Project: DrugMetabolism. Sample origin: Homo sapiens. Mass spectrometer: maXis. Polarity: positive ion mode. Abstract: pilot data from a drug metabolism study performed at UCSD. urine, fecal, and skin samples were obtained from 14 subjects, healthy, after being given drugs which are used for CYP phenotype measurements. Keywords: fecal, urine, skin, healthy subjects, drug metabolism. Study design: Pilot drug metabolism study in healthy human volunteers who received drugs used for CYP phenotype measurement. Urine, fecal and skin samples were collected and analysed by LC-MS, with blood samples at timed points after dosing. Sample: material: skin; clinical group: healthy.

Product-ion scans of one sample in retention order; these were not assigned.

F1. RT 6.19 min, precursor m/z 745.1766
	745.1785	10000
	742.9920	777
	117.0878	707
	743.5189	668
	175.1338	646
	233.1738	624
	743.1939	533
	108.0821	466
	742.4931	435
	291.2182	372
	325.2126	333
	438.2904	324
	99.0780	319
	166.1253	300
	737.4937	294
	137.1036	291
	299.0616	275
	553.8583	272
	305.8737	269
	741.5867	258
	267.1715	241
	101.0937	238
	679.4655	238
	467.3208	233
	505.3345	219
	309.2299	202
	409.2668	202
	329.1848	200

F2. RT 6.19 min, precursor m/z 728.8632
	117.0896	10000
	175.1316	8770
	166.1273	7612
	195.1491	7554
	233.1745	7065
	108.0824	7007
	215.1460	6396
	137.1036	6328
	157.1221	5322
	505.3370	4363
	115.0726	4211
	186.1223	3625
	273.1891	3579
	99.0768	3438
	389.2513	3228
	244.1675	2983
	87.0398	2959
	621.4165	2876
	679.4590	2666
	291.2133	2607
	563.3770	2410
	101.0917	2234
	447.2938	2129
	195.8050	1871
	302.2075	1859
	427.2993	1848
	81.0280	1731
	235.1633	1661

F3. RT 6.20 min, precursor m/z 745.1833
	745.1764	10000
	117.0886	1149
	175.1311	857
	743.5190	568
	743.1864	432
	291.2174	402
	166.1242	399
	742.4943	363
	115.0730	361
	742.9997	348
	157.1215	338
	743.5768	330
	233.1751	320
	525.3461	307
	438.2912	297
	447.2873	294
	87.0387	289
	389.2486	284
	101.0951	279
	215.1423	276
	99.0769	271
	176.1349	233
	244.1631	228
	741.5859	220
	305.8765	210
	177.1176	207
	311.2130	207
	505.3396	200

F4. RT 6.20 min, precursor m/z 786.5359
	786.5366	10000
	784.5403	1362
	783.6277	1017
	783.8693	963
	783.5444	864
	784.2084	826
	784.0742	558
	784.7357	438
	175.1352	427
	563.3832	416
	186.1187	399
	589.4581	399
	273.1824	388
	411.3676	361
	233.1715	328
	783.2023	306
	157.1037	268
	782.5956	268
	447.2943	257
	366.1394	252
	783.7516	252
	558.5228	241
	302.2066	235
	389.2504	235
	337.1048	230
	365.1472	224
	445.2288	213
	775.5474	213

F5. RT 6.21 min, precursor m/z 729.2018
	117.0883	10000
	108.0825	7783
	175.1326	6860
	137.1041	6240
	166.1267	5991
	233.1742	5093
	215.1508	4976
	186.1242	4890
	195.1485	4094
	157.1200	3264
	115.0726	2986
	291.2189	2793
	505.3384	2793
	99.0762	2559
	621.4156	2483
	273.1957	2407
	563.3801	2374
	447.2940	2030
	389.2556	1980
	253.8431	1963
	244.1669	1896
	679.4570	1744
	206.1416	1653
	195.8027	1636
	101.0920	1552
	177.1163	1527
	506.3419	1393
	564.3837	1241

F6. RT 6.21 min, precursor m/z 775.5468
	186.1223	10000
	244.1636	6812
	273.1862	6519
	215.1431	5581
	117.0870	5200
	175.1328	4541
	563.3787	3481
	737.5022	3406
	157.1203	3237
	360.2495	3083
	302.2057	3037
	337.1035	2959
	99.0757	2729
	243.1566	2668
	679.4541	2500
	233.1749	2439
	621.4198	2408
	505.3439	2301
	389.2509	2271
	101.0926	2147
	447.2902	2147
	773.5774	2131
	185.1173	2070
	331.2231	2070
	302.7092	1825
	115.0728	1718
	771.5845	1703
	299.7348	1533

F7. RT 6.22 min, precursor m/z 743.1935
	175.1327	10000
	117.0883	8101
	157.1184	7827
	166.1271	7192
	741.5813	7075
	99.0784	6523
	740.6027	5259
	467.3109	4980
	739.5699	4902
	438.2889	4348
	233.1718	4031
	101.0936	3875
	115.0728	3677
	743.1910	3635
	740.5653	3596
	439.2894	3557
	247.8342	3479
	525.3483	3359
	186.1215	3201
	344.9037	3162
	215.1452	3003
	291.2220	2964
	679.4597	2964
	87.0390	2727
	299.0641	2688
	364.2383	2688
	351.2206	2490
	108.0835	2411

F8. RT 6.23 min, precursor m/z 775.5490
	186.1236	10000
	244.1661	9155
	215.1449	7378
	117.0876	7246
	175.1313	6836
	447.2945	6567
	273.1859	6265
	302.2072	5391
	505.3354	5361
	185.1168	4773
	389.2534	4502
	233.1737	4292
	99.0777	4216
	679.4612	4216
	331.2285	4050
	115.0719	3796
	621.4163	3645
	360.2549	3613
	101.0906	3088
	737.5036	3042
	563.3708	2891
	772.0300	2695
	157.1217	2469
	445.2799	2289
	564.3754	2244
	561.3608	2184
	264.1836	2169
	772.5123	2108

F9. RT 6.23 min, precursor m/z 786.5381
	786.5391	10000
	784.2039	815
	783.5380	745
	783.8766	635
	783.6238	594
	784.5594	543
	784.0579	524
	784.6195	351
	117.0872	291
	101.0932	252
	365.1335	233
	588.5305	233
	563.3636	216
	313.2050	185
	175.1318	183
	784.8922	178
	506.3496	163
	215.1479	151
	224.1734	147
	261.2211	139
	445.2795	135
	680.4786	132
	751.5978	132
	782.6179	132
	448.3061	130
	81.0267	127
	99.0754	127
	337.1035	125

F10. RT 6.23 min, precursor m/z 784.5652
	365.1357	10000
	108.0819	6598
	302.2072	6530
	781.5417	6530
	447.3023	6458
	782.5374	6458
	604.5364	5280
	117.0864	5140
	173.0781	4863
	621.4184	4863
	175.1290	4516
	261.2167	4516
	781.6273	4446
	302.7076	4376
	781.1745	4306
	244.1567	4166
	389.2522	3889
	606.5726	3889
	588.5253	3819
	766.5875	3752
	157.0967	3542
	159.1372	3542
	262.1923	3542
	781.0156	3472
	186.1235	3335
	782.2405	3195
	409.2653	3055
	777.5778	3055

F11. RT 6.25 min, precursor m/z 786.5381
	786.5363	10000
	783.5395	720
	784.5750	430
	784.0585	377
	117.0876	335
	365.1364	335
	784.2104	321
	783.6068	314
	784.6357	302
	783.8715	286
	563.3754	262
	215.1469	189
	783.2017	185
	784.5128	181
	737.5057	166
	389.2603	162
	233.1778	158
	175.1337	144
	186.1253	134
	503.3237	120
	206.1378	118
	570.5239	118
	784.8780	116
	447.3058	112
	418.2898	101
	776.0394	99
	260.2309	97
	409.2717	97

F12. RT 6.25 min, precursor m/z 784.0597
	365.1380	10000
	784.0554	7964
	175.1318	7300
	117.0884	6152
	233.1796	3540
	505.3349	3318
	99.0765	3054
	780.5378	3054
	586.5118	2832
	137.0998	2610
	781.6078	2610
	108.0838	2522
	447.2878	2522
	273.6957	2389
	331.2164	2389
	389.2467	2389
	186.1221	2345
	781.0363	2257
	81.0300	2124
	115.0736	2124
	294.2419	2080
	604.5749	2080
	781.5633	2035
	622.4170	1991
	563.3690	1947
	506.3375	1903
	780.6218	1903
	224.1665	1858

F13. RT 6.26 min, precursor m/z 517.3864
	517.3872	10000
	233.1142	3840
	515.3923	2539
	108.0835	1980
	234.1160	1400
	459.2805	1281
	515.4357	1080
	347.1842	960
	423.3870	800
	515.2335	720
	238.1367	700
	403.2690	700
	197.0793	680
	233.1814	680
	483.2700	680
	358.1242	640
	459.3184	640
	195.8050	620
	378.3883	620
	277.1772	600
	512.2972	600
	124.0978	580
	139.1472	580
	232.8683	580
	183.1026	560
	314.2099	560
	284.2992	520
	514.6220	520

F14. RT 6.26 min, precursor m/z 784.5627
	784.5526	10000
	563.3807	9281
	244.1607	6144
	679.4691	5292
	447.2914	5227
	175.1340	5162
	390.2577	5162
	737.4893	4640
	783.0519	4508
	781.1860	4051
	273.1833	3791
	782.5568	3791
	331.2364	3399
	389.2444	3399
	781.6309	3332
	781.8419	3332
	186.1232	3267
	621.4196	3267
	781.5159	3267
	117.0871	3202
	476.3323	2939
	485.3301	2939
	782.2346	2939
	448.3198	2875
	189.0910	2810
	777.0939	2680
	780.9330	2680

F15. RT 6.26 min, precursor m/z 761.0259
	108.0816	10000
	175.1323	8799
	117.0885	8726
	137.1061	8486
	233.1764	8340
	157.1228	4543
	262.1971	4351
	99.0758	4326
	87.0397	4087
	204.1548	3845
	115.0710	3701
	291.2146	3655
	166.1248	3052
	173.1146	2428
	229.1445	2380
	224.1682	2235
	351.2241	2188
	206.1395	2163
	349.2589	2140
	309.2312	2091
	292.2187	2068
	505.3421	1875
	101.0902	1827
	541.4048	1755
	598.5435	1755
	496.3195	1682
	287.1932	1659
	337.1118	1659

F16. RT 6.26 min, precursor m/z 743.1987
	741.5867	10000
	117.0890	7046
	233.1739	5649
	175.1346	5366
	108.0817	4316
	137.1059	4158
	467.8110	3301
	409.2701	3206
	186.1215	3174
	739.6119	3015
	247.8260	2983
	741.5426	2983
	166.1259	2888
	467.3088	2825
	505.3371	2761
	115.0711	2729
	739.5775	2507
	621.4296	2444
	305.8680	2190
	271.1596	2126
	553.8636	2126
	176.1332	2063
	267.1802	1968
	447.3057	1968
	611.9048	1968
	670.4405	1936
	738.5341	1904
	407.2994	1841

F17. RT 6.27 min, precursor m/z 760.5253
	117.0882	10000
	175.1309	9570
	233.1740	8804
	137.1046	5825
	204.1522	4290
	291.2202	4221
	166.1256	3801
	115.0725	3755
	108.0824	2942
	99.0768	2837
	101.0919	2314
	157.1210	2302
	87.0384	1907
	186.1220	1896
	200.1218	1849
	262.1988	1721
	407.3057	1652
	224.1649	1628
	231.1556	1581
	195.1467	1384
	229.1423	1360
	234.1788	1326
	176.1368	1279
	367.2670	1256
	737.4973	1163
	447.2929	1140
	287.1867	1070
	757.5470	1058

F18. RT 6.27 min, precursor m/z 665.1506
	663.5511	10000
	175.1314	2705
	117.0882	2549
	663.4597	2126
	115.0723	1704
	108.0841	1661
	166.1265	1409
	137.1059	1353
	233.1744	1338
	79.0599	1042
	311.2940	1028
	99.0776	1014
	365.1290	930
	662.5687	901
	157.1073	789
	291.2121	775
	607.3763	760
	101.0920	746
	661.4456	732
	159.1424	718
	511.3036	704
	495.2798	690
	551.3324	690
	118.0910	648
	662.3605	549
	133.0798	521
	313.2984	521
	230.1516	507

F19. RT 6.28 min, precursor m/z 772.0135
	772.0154	10000
	186.1211	5935
	215.1446	5248
	244.1662	4558
	175.1321	4116
	117.0869	4001
	769.6763	3968
	389.2558	3607
	505.3323	3230
	273.1862	2951
	679.4512	2836
	563.3796	2640
	185.1111	2525
	214.1360	2525
	99.0786	2475
	621.4210	2442
	101.0918	2426
	233.1749	2148
	235.1597	1804
	243.1576	1738
	157.0970	1672
	157.1198	1623
	313.2017	1623
	447.2936	1591
	206.1443	1574
	768.5634	1426
	561.3614	1378
	737.5072	1378

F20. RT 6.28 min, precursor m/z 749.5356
	745.8477	10000
	745.5096	6533
	746.1725	4482
	175.1342	2380
	233.1745	2163
	101.0926	1511
	117.0883	1321
	87.0411	1121
	737.5085	1086
	186.1270	1042
	99.0769	1016
	745.1769	921
	137.1042	886
	157.1175	869
	215.1464	860
	115.0745	843
	166.1274	843
	746.8560	773
	291.2200	756
	746.5162	739
	273.1946	721
	195.1497	677
	337.2371	677
	744.8331	660
	746.3131	617
	505.3306	582
	563.3835	582
	349.7707	573

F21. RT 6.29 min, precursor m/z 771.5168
	771.5121	10000
	244.1654	3110
	215.1445	2896
	175.1315	2871
	769.6771	2532
	447.2976	2279
	157.0995	2078
	206.1366	1763
	117.0869	1700
	563.3802	1637
	115.0714	1575
	273.1860	1549
	186.1240	1411
	737.4944	1360
	233.1713	1298
	291.2177	1247
	302.2078	1146
	99.0741	1058
	157.1226	1058
	166.1271	1058
	389.2633	1033
	101.0919	869
	185.1133	869
	272.1822	856
	331.7282	856
	380.2462	856
	445.2838	856
	622.4244	831

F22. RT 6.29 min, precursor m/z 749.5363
	745.8416	10000
	745.5165	6880
	746.1785	5713
	117.0892	2773
	175.1313	2140
	233.1751	1606
	137.1029	1465
	746.5093	1340
	746.8528	1224
	737.5012	1041
	99.0792	899
	115.0733	891
	447.2903	750
	679.4653	750
	195.1503	732
	746.5759	666
	176.7893	624
	215.1451	616
	621.4111	616
	217.1798	599
	747.4821	599
	563.3734	591
	186.1200	566
	445.2937	533
	108.0828	491
	273.1878	491
	87.0401	483
	157.0945	466

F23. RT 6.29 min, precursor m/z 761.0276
	233.1727	10000
	175.1317	9844
	117.0879	6860
	137.1038	6519
	166.1279	5679
	101.0919	5078
	157.1215	4058
	115.0713	3953
	108.0843	3926
	438.2842	3638
	87.0404	3586
	349.2573	2983
	229.1453	2932
	467.3116	2932
	262.1997	2854
	359.2068	2330
	563.3708	2278
	228.8164	2146
	319.2128	2146
	679.4665	2120
	759.5182	2068
	447.3031	1859
	186.1211	1807
	309.2247	1807
	407.2953	1780
	204.1519	1675
	244.1663	1675
	554.3669	1675

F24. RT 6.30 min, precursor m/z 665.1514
	663.5518	10000
	117.0884	4434
	663.4589	2791
	551.3316	2583
	108.0801	2462
	233.1749	2299
	175.1319	1462
	195.1496	1343
	662.4480	1149
	159.1374	1105
	166.1295	1105
	607.4016	925
	662.3602	911
	311.2940	895
	367.2687	895
	157.1253	881
	663.3157	791
	204.1517	776
	234.1744	776
	215.1591	731
	291.2115	731
	87.0386	701
	663.3588	701
	158.1116	642
	661.4854	627
	495.2682	597
	271.0436	582
	320.2520	582

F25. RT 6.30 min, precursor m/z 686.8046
	686.7985	10000
	115.0733	1305
	438.7769	982
	244.1651	901
	684.9833	901
	600.3041	805
	683.9545	789
	175.1290	757
	118.0915	692
	117.0881	628
	447.2984	612
	273.1956	596
	603.4402	596
	305.8615	580
	503.3153	580
	540.3083	580
	282.2807	564
	416.2334	564
	496.3345	564
	683.4829	564
	683.5388	564
	448.2897	547
	184.1168	515
	643.4949	515
	434.7275	499
	309.2785	483
	331.2199	467
	395.2874	467

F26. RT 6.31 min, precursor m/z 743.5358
	117.0891	10000
	741.5853	8120
	175.1305	4895
	115.0711	4419
	233.1719	4180
	108.0837	3413
	467.3098	3042
	291.2128	2805
	621.4029	2778
	87.0396	2671
	81.0267	2646
	157.1210	2512
	247.8297	2460
	738.5145	2460
	215.1426	2355
	299.0688	2275
	740.5830	2249
	363.9152	2117
	425.3071	2090
	389.2618	2037
	447.2990	2037
	496.3365	1931
	679.4720	1904
	305.8768	1825
	525.8511	1825
	204.1602	1799
	741.5184	1720
	313.1997	1641

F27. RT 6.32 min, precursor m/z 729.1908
	117.0887	10000
	175.1317	9658
	233.1748	8062
	108.0824	6890
	215.1475	6616
	166.1261	6509
	137.1049	5732
	157.1205	4070
	115.0730	4001
	99.0758	3591
	563.3755	3591
	447.2934	3572
	273.1922	3445
	101.0924	3110
	505.3366	3062
	244.1673	2886
	224.1684	2827
	195.1467	2817
	186.1240	2593
	389.2499	2388
	621.4149	2349
	331.2281	2300
	206.1403	2280
	81.0269	2261
	679.4673	2074
	177.1201	1849
	485.3414	1830
	291.2177	1801

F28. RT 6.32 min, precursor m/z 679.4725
	365.1375	10000
	337.1048	4150
	366.1378	2585
	338.1059	1100
	157.1008	857
	117.0884	817
	677.5613	797
	175.1315	729
	207.1418	668
	679.4728	607
	525.8506	601
	496.3279	580
	677.4856	580
	447.2928	520
	496.8242	520
	244.1711	499
	273.1811	493
	233.1736	479
	157.1224	452

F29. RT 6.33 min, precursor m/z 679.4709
	365.1363	10000
	337.1057	5176
	366.1404	3071
	117.0863	1048
	437.2885	844
	175.1286	822
	247.8333	808
	438.2852	742
	338.1081	728
	244.1632	706
	677.5824	706
	677.4664	640
	157.1164	633
	228.8162	633
	319.2361	611
	604.4606	560
	215.1606	546
	467.8176	539
	186.1232	531
	525.3475	517
	229.1507	509
	273.1859	480
	603.4348	480
	467.3124	466
	438.7904	437
	371.2360	422
	409.7664	415
	496.3309	415

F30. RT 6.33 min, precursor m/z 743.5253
	741.5807	10000
	175.1320	7905
	233.1743	5571
	99.0766	4946
	117.0881	4890
	737.5087	3696
	291.2170	3613
	115.0708	3206
	743.5259	3098
	157.1206	3015
	409.2603	2744
	447.2959	2500
	286.8619	2283
	299.0624	2147
	215.1526	2119
	247.8341	2119
	686.7975	1957
	233.1124	1930
	415.0452	1740
	389.2531	1711
	359.0366	1685
	364.2492	1685
	496.3390	1658
	496.8326	1603
	583.3843	1603
	101.0940	1576
	292.2264	1576
	541.3859	1549
